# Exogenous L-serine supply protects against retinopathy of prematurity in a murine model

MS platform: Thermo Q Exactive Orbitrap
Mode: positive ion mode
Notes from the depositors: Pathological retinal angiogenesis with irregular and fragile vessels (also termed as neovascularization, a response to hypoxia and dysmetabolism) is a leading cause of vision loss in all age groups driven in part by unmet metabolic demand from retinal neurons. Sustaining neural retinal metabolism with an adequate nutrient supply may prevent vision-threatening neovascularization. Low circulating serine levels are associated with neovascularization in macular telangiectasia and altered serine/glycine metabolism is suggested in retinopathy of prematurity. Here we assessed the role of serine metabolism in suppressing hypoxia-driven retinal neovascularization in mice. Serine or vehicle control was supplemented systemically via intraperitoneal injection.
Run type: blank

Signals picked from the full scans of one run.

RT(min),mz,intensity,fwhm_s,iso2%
28.72,293.115,6.3e3,32,-
28.72,156.102,6.3e3,103,-
28.77,134.117,9.1e3,48,-
28.77,181.118,7.0e3,91,-
28.79,122.008,6.3e3,15,-
28.79,120.982,6.0e3,16,-
28.84,192.014,6.6e3,26,-
28.84,164.128,6.4e3,93,-
28.84,279.101,6.1e3,82,-
28.88,172.169,6.4e3,132,-
28.88,262.076,6.2e3,29,-
28.91,265.034,6.6e3,18,-
28.91,321.912,6.1e3,62,-
28.91,218.984,6.1e3,56,-
28.95,353.935,6.9e3,27,-
28.97,78.357,6.8e3,67,-
29.00,145.014,1.2e4,10,-
29.04,313.982,6.0e3,23,-
29.09,118.032,6.5e3,21,-
29.11,231.065,1.1e4,194,-
29.18,163.075,6.9e3,25,-
29.18,201.005,6.0e3,23,-
29.22,110.060,6.5e3,126,-
29.22,174.038,6.0e3,26,-
29.25,212.164,5.9e3,29,-
29.27,243.206,6.1e3,29,-
29.27,399.346,6.0e3,47,-
29.29,299.019,6.5e3,34,-
29.34,298.967,6.1e3,49,-
29.34,251.032,6.0e3,11,-
29.39,215.015,7.2e3,44,-
29.41,311.004,6.1e3,19,-
29.41,118.032,6.0e3,25,-
29.55,243.206,6.6e3,23,-
29.55,200.004,6.1e3,11,-
29.57,103.955,5.3e4,10,-
29.57,394.955,6.5e3,59,-
29.57,391.889,6.0e3,40,-
29.61,353.904,7.1e3,51,-
29.61,154.133,6.3e3,14,-
29.64,122.969,6.0e3,41,-
29.77,144.951,1.4e4,8,-
